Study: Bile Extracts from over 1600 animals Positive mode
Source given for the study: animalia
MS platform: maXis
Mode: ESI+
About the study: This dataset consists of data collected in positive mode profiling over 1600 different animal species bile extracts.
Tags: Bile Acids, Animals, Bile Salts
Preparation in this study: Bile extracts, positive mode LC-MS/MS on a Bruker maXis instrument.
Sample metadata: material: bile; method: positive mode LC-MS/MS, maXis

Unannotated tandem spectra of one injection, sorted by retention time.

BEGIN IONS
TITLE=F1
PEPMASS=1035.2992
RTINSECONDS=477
514.463 5
638.449 17
639.470 5
697.524 100
698.457 9
698.534 32
699.525 12
END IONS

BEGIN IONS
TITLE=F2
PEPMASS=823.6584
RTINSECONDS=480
184.074 82
423.319 100
424.324 31
425.330 4
441.329 27
442.341 9
464.338 6
END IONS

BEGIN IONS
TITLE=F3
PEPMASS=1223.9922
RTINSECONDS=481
423.320 100
424.324 29
425.331 5
441.329 27
442.334 8
464.343 6
END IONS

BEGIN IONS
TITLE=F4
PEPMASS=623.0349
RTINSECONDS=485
125.986 5
168.004 5
245.937 7
248.973 5
269.935 5
274.931 7
287.955 10
289.941 7
291.944 10
309.963 5
331.961 11
333.954 6
351.954 10
373.948 5
393.909 10
393.976 18
411.980 5
413.979 11
415.973 15
455.980 17
475.983 15
477.982 38
478.980 5
540.006 100
540.998 10
558.019 25
621.487 5
623.027 71
END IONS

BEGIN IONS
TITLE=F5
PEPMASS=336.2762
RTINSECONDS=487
124.997 11
184.025 9
184.073 100
185.077 11
228.230 5
264.214 4
264.265 60
265.269 7
END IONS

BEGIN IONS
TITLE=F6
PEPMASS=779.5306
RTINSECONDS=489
146.981 21
184.070 15
393.278 7
393.311 5
506.494 4
528.363 6
528.471 79
529.442 17
529.476 31
530.476 5
652.275 4
652.465 100
653.370 5
653.473 39
654.467 5
711.482 23
711.538 61
712.455 6
712.549 33
713.536 4
END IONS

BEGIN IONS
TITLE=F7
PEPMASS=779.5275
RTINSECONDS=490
146.982 20
184.074 12
281.171 5
301.138 6
389.297 11
389.340 5
393.296 76
394.284 4
413.183 4
413.265 50
528.325 4
528.474 100
529.374 5
529.478 42
530.442 4
530.490 6
652.469 89
653.470 31
654.432 5
654.487 9
711.391 5
711.545 65
712.430 4
712.543 35
713.552 8
END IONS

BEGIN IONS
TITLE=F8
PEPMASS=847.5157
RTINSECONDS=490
124.995 6
146.979 14
184.019 6
184.043 6
184.073 51
226.954 5
333.193 4
393.277 5
413.264 10
459.355 6
461.285 4
461.320 7
528.400 9
528.477 59
529.475 23
638.455 4
652.307 5
652.461 100
653.469 46
654.474 8
662.475 5
663.477 6
711.293 4
711.424 5
711.540 75
712.407 5
712.532 26
713.539 7
END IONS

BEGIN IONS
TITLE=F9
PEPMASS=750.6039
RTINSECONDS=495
301.142 13
413.265 100
414.266 23
415.273 6
END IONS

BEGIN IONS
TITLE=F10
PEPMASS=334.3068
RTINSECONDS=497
104.108 5
124.994 14
139.101 6
184.071 100
264.267 60
265.272 14
278.284 8
332.294 10
END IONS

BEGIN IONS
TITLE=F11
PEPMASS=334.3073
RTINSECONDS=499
95.087 9
98.991 7
124.998 20
166.059 8
184.037 17
184.074 100
221.226 5
264.264 45
265.282 6
278.260 6
278.285 7
332.315 7
END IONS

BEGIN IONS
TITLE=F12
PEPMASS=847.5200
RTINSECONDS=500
134.999 6
146.980 20
184.074 33
200.950 9
226.942 8
294.878 5
310.933 6
368.884 5
441.306 4
446.894 8
505.230 5
528.428 28
528.470 94
529.478 21
530.475 7
652.292 5
652.330 7
652.462 100
653.468 31
654.453 7
663.493 8
666.607 5
711.539 90
712.376 4
712.543 26
713.566 10
790.625 11
844.555 4
END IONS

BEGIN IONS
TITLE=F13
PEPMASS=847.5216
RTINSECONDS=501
146.983 27
158.959 5
174.948 5
184.072 39
226.940 13
234.096 5
349.211 5
370.876 6
528.382 10
528.468 80
529.489 33
530.445 7
530.476 7
652.334 5
652.468 100
653.362 5
653.459 30
653.484 30
654.471 5
661.498 6
663.505 5
666.613 9
711.406 12
711.541 89
712.459 9
712.542 29
713.515 7
713.560 7
END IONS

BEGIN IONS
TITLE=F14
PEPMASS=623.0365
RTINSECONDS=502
158.956 6
200.953 11
216.921 7
245.939 7
269.937 6
274.932 6
288.929 7
289.941 8
290.926 6
291.946 7
331.950 13
351.957 10
352.930 5
373.966 6
391.976 6
393.967 21
395.966 12
413.982 16
415.980 15
455.985 32
457.985 9
476.003 18
477.990 45
478.979 6
540.004 100
541.009 11
558.015 32
623.031 97
END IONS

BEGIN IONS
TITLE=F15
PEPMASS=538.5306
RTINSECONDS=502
97.106 3
111.117 2
115.073 2
200.953 21
256.258 5
271.242 4
272.283 2
275.277 3
282.248 2
284.263 3
284.289 4
296.865 2
311.298 5
432.300 3
497.245 2
536.388 2
536.611 3
538.537 100
END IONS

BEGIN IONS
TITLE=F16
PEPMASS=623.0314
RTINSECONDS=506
99.992 8
204.973 10
216.934 7
226.948 9
248.975 7
287.956 9
289.942 11
329.963 8
331.924 8
331.955 10
351.965 7
354.940 8
371.961 9
373.973 9
393.973 21
395.968 12
413.979 11
415.965 17
455.989 18
456.984 8
457.982 10
475.978 17
477.987 33
540.001 86
540.994 12
558.000 32
601.995 8
623.030 100
END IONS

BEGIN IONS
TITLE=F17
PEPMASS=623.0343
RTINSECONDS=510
125.991 7
226.946 7
227.958 6
246.916 7
248.979 7
285.941 8
289.944 8
290.935 6
329.966 11
331.957 16
349.963 11
351.952 14
393.971 31
411.972 10
413.961 10
415.973 16
455.990 30
457.982 9
475.994 25
477.989 43
495.999 9
539.939 18
540.004 100
541.012 12
558.013 32
559.022 10
621.415 6
623.031 97
END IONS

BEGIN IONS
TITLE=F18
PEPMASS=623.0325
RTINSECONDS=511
123.992 5
168.002 5
204.973 8
226.949 7
289.940 5
331.922 7
331.952 10
351.965 12
373.964 7
393.963 24
395.970 5
411.975 6
413.930 8
413.978 8
415.973 10
455.971 8
457.999 9
475.912 5
475.995 11
477.995 29
478.983 6
540.003 63
540.991 12
558.016 22
620.442 5
621.410 7
621.485 8
623.027 100
END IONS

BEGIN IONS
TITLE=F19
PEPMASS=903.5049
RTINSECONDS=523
135.111 3
142.942 3
158.961 5
184.077 3
200.957 6
216.923 4
219.173 3
226.950 21
270.974 8
310.888 4
330.092 3
362.912 4
441.296 4
442.272 4
515.477 3
528.471 4
529.483 3
652.473 3
652.591 3
697.526 3
698.512 3
699.526 4
712.515 5
783.545 4
786.493 3
803.575 3
835.658 4
903.503 100
END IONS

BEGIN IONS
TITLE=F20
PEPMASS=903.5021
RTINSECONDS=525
158.959 4
184.077 4
200.951 4
226.919 5
226.951 18
264.871 2
270.981 4
300.133 2
362.931 4
396.139 2
406.946 3
426.730 2
441.144 2
441.294 3
441.324 2
463.353 2
485.368 6
575.286 4
652.434 2
652.582 2
697.521 3
711.527 5
755.330 2
776.541 2
783.569 2
784.555 3
803.572 3
903.507 100
END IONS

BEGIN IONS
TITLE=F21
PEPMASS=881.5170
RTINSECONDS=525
158.965 11
184.070 12
200.950 19
216.920 5
226.948 15
227.953 6
243.926 5
253.106 4
310.924 6
336.921 12
404.908 7
421.329 11
441.301 5
473.303 9
711.524 5
765.367 5
765.569 9
783.550 32
784.467 6
784.510 6
784.562 16
785.578 10
801.436 13
801.564 100
802.572 52
803.569 17
803.646 5
879.522 5
END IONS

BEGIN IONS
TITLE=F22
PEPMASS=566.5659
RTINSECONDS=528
147.120 5
158.964 49
184.891 7
226.909 6
226.954 52
228.951 5
283.251 5
284.301 6
294.855 4
311.292 5
385.228 4
563.352 5
564.475 6
564.566 6
566.564 100
END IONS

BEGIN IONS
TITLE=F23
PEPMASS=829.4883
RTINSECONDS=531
125.001 6
142.940 11
158.959 8
176.066 5
184.075 62
185.078 8
200.954 4
216.914 7
218.921 4
226.918 5
226.950 28
286.974 4
288.979 3
352.888 4
378.912 4
389.186 3
420.900 5
422.903 3
422.953 4
485.360 7
573.240 3
623.432 3
652.469 4
679.557 4
697.525 3
709.519 4
710.530 6
829.483 100
END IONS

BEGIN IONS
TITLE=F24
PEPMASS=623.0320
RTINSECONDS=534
135.001 12
200.954 20
216.919 13
226.948 18
245.936 13
269.930 17
287.926 21
289.945 11
291.926 17
329.965 16
331.956 19
352.914 12
373.943 24
393.975 44
413.970 22
415.950 14
415.985 16
416.937 12
455.992 22
475.998 42
477.990 70
539.927 25
540.001 100
540.951 12
541.011 21
558.014 78
621.409 19
623.032 81
END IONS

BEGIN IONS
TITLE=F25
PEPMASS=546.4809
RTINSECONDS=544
109.104 6
135.003 13
158.966 6
208.888 4
216.930 4
252.881 7
417.335 6
544.539 4
546.475 100
END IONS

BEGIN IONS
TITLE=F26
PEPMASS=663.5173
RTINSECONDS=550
140.068 2
156.071 2
164.922 2
184.898 2
200.950 4
207.061 2
226.944 3
237.108 2
262.175 2
270.981 2
311.273 2
313.275 2
351.248 21
352.254 5
392.885 2
407.209 3
407.271 4
445.377 2
499.421 2
593.216 2
631.492 2
659.498 3
659.533 3
660.402 2
660.527 18
661.384 3
661.516 16
663.514 100
END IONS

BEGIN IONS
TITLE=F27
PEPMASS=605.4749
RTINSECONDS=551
106.076 6
158.955 12
184.959 6
207.142 5
209.069 7
239.129 7
293.203 15
305.143 6
309.170 6
313.272 8
322.247 6
326.314 5
377.246 10
419.312 9
445.330 8
542.405 6
603.463 17
603.535 7
605.474 100
END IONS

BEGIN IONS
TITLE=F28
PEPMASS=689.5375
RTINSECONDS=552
184.071 100
185.081 5
216.929 5
261.119 4
351.248 15
352.241 8
632.476 5
686.438 6
687.438 4
687.511 12
689.537 70
END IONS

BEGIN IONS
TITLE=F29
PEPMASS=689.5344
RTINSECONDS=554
107.960 3
135.008 4
158.960 4
167.089 3
167.181 3
184.074 56
185.075 11
216.923 7
226.950 5
309.231 4
351.245 20
352.239 6
355.261 3
377.310 3
405.321 3
407.275 10
490.377 3
605.520 3
686.478 4
687.454 10
687.494 5
687.557 8
689.533 100
END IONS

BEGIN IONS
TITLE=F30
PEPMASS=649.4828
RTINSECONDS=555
132.104 5
142.937 7
164.920 8
200.946 6
204.097 13
204.113 11
220.176 7
222.113 10
226.956 5
232.910 8
234.130 4
267.125 4
367.209 4
468.359 32
469.352 13
539.404 5
619.495 4
646.503 9
646.553 4
647.503 24
649.485 100
END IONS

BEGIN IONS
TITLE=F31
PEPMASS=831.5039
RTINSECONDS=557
142.938 4
160.952 3
176.057 2
184.070 3
200.946 2
216.925 4
226.950 12
232.906 2
284.913 2
320.228 2
327.232 2
352.896 4
363.964 2
420.875 2
430.918 3
455.309 2
503.445 2
681.543 3
711.564 3
712.551 3
737.556 2
755.553 2
828.589 2
828.637 2
829.431 3
829.539 3
829.611 2
831.506 100
END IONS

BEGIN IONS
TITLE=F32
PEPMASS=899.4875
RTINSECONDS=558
200.938 4
226.950 17
352.922 5
362.912 7
515.435 5
531.470 4
676.562 4
829.483 5
831.287 6
831.503 100
832.509 49
833.471 18
833.511 23
834.516 8
END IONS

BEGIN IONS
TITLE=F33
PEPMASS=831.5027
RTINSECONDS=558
142.937 5
158.960 1
216.923 2
226.921 2
226.950 9
237.076 1
238.103 1
270.977 2
291.118 1
294.936 1
336.116 1
346.927 1
352.885 2
437.204 1
575.288 1
603.716 1
671.532 1
681.528 1
682.525 1
709.527 1
711.536 3
712.545 2
755.592 2
828.628 1
829.494 5
829.567 3
829.632 1
831.498 100
END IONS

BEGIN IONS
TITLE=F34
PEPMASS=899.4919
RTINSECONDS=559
226.951 10
270.953 5
831.499 100
832.506 58
833.433 5
833.512 21
834.510 6
END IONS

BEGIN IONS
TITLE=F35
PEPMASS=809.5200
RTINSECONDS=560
158.964 9
184.075 5
200.953 13
206.896 5
226.952 11
253.192 7
301.191 5
361.291 6
379.298 6
635.533 4
693.547 6
711.559 44
712.555 20
729.566 100
730.419 6
730.560 40
731.513 5
731.563 13
END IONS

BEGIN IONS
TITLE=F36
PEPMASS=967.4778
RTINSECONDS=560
226.948 7
831.508 100
832.504 53
833.499 15
834.496 6
967.488 5
END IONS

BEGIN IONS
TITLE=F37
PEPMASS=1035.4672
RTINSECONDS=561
216.923 4
226.951 27
831.391 12
831.506 100
832.372 5
832.499 42
832.516 47
833.481 10
833.533 12
834.522 6
899.498 9
967.484 9
968.413 5
968.505 5
1030.787 7
END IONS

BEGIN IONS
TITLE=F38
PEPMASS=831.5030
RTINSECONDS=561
142.937 3
144.938 1
162.952 1
184.071 1
200.941 1
216.920 1
218.918 1
226.918 1
226.951 4
336.933 1
473.288 1
575.249 2
576.271 1
661.495 1
681.544 1
711.504 1
711.554 2
712.512 1
712.565 1
730.577 1
737.537 1
737.574 1
753.567 1
755.589 2
827.573 1
829.492 2
829.616 1
831.503 100
END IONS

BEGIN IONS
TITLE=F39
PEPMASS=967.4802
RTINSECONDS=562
216.916 5
226.949 16
831.505 100
832.510 58
833.508 17
967.478 7
END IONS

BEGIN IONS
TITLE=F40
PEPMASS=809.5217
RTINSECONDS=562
158.969 6
184.073 5
200.943 5
216.923 4
226.954 7
379.298 6
711.419 4
711.522 20
711.556 23
712.563 15
729.562 100
730.391 4
730.517 18
730.571 42
731.557 14
END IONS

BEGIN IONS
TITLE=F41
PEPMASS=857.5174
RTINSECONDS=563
158.961 6
159.038 2
216.924 3
226.918 2
226.953 10
280.901 2
310.911 2
317.161 2
378.911 2
487.363 2
514.895 2
545.312 2
575.211 2
608.888 2
729.560 2
737.517 2
737.581 3
738.572 6
739.559 3
763.599 2
788.458 2
831.485 4
839.571 2
855.164 6
855.223 7
855.481 6
855.619 2
857.518 100
END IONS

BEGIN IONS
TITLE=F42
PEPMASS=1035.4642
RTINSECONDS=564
158.963 7
226.949 30
270.977 4
362.928 5
420.876 4
489.421 4
831.329 6
831.506 100
832.406 6
832.493 40
833.427 5
833.505 26
899.476 7
967.409 7
967.484 13
968.478 6
1035.464 5
END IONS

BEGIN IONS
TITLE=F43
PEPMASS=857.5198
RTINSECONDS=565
118.058 2
134.994 2
142.937 4
158.962 2
174.953 3
200.958 4
216.917 4
226.944 5
244.982 2
297.019 2
310.929 2
336.908 2
446.888 2
455.297 2
515.370 2
542.464 3
575.274 2
625.495 2
666.474 2
729.575 2
730.516 2
737.564 3
738.574 5
855.132 2
855.198 5
855.470 2
855.518 3
857.519 100
END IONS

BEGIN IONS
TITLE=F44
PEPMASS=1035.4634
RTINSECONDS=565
158.956 7
200.952 9
226.951 37
255.112 5
351.085 5
352.891 4
491.422 5
629.860 4
771.505 4
829.502 4
831.241 4
831.313 7
831.500 100
832.424 14
832.506 80
833.501 17
834.500 7
858.505 6
899.446 6
899.519 6
900.462 5
967.478 19
968.476 8
969.474 7
1031.701 5
END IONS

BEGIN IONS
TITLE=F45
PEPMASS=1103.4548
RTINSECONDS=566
158.966 9
200.951 8
210.044 5
216.915 7
218.911 5
226.907 5
226.950 24
270.963 8
280.274 6
336.916 10
362.926 15
420.886 5
430.916 10
461.291 5
587.453 5
770.606 5
831.501 100
832.411 11
832.510 59
833.501 28
834.501 9
857.512 9
899.471 7
900.422 8
900.475 5
967.397 5
967.478 23
968.493 12
END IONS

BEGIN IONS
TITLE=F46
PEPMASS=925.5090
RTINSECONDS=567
140.069 5
158.958 13
216.925 10
218.917 6
226.954 36
288.174 6
294.938 7
346.898 6
362.908 5
513.367 5
674.343 5
857.323 9
857.513 100
858.437 16
858.517 56
859.520 34
860.498 7
922.586 8
925.496 6
END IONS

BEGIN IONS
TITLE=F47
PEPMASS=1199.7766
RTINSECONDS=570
219.180 2
226.955 5
244.958 2
245.142 3
270.974 3
284.915 3
362.931 5
420.876 3
430.885 4
498.916 3
537.361 2
563.218 2
564.212 3
624.809 3
675.352 2
731.377 2
831.507 4
832.495 2
832.528 3
857.537 10
858.553 7
925.511 4
993.452 3
993.492 3
995.500 4
1197.695 4
1197.777 7
1199.785 100
END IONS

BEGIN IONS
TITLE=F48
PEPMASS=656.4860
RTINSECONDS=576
115.118 6
158.962 7
173.150 6
200.955 12
216.911 13
218.923 7
226.951 18
248.872 6
285.912 6
315.006 9
324.251 5
344.209 6
347.265 9
355.292 6
382.997 6
420.866 9
526.415 5
585.434 6
586.427 6
587.395 7
587.462 18
588.473 11
592.264 6
653.378 5
656.488 100
END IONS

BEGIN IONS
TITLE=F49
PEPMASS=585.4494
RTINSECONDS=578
135.007 8
200.955 10
219.060 5
225.223 5
226.948 11
244.979 12
282.273 6
312.965 5
453.226 6
529.385 12
583.510 5
585.445 100
END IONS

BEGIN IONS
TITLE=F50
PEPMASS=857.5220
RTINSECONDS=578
133.054 4
135.001 5
142.937 4
158.963 23
216.900 7
216.930 15
226.956 30
243.927 4
305.981 4
307.116 4
310.928 4
336.898 4
352.896 5
378.924 4
380.949 4
533.460 4
576.243 4
593.275 5
659.530 4
707.514 5
737.527 4
788.551 4
832.466 5
855.660 4
857.523 100
END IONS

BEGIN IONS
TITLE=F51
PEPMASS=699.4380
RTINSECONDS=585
135.001 5
146.980 5
158.965 18
184.068 9
226.949 44
359.141 6
362.854 4
563.454 100
564.465 31
565.463 11
629.459 4
639.466 5
697.489 5
697.556 12
END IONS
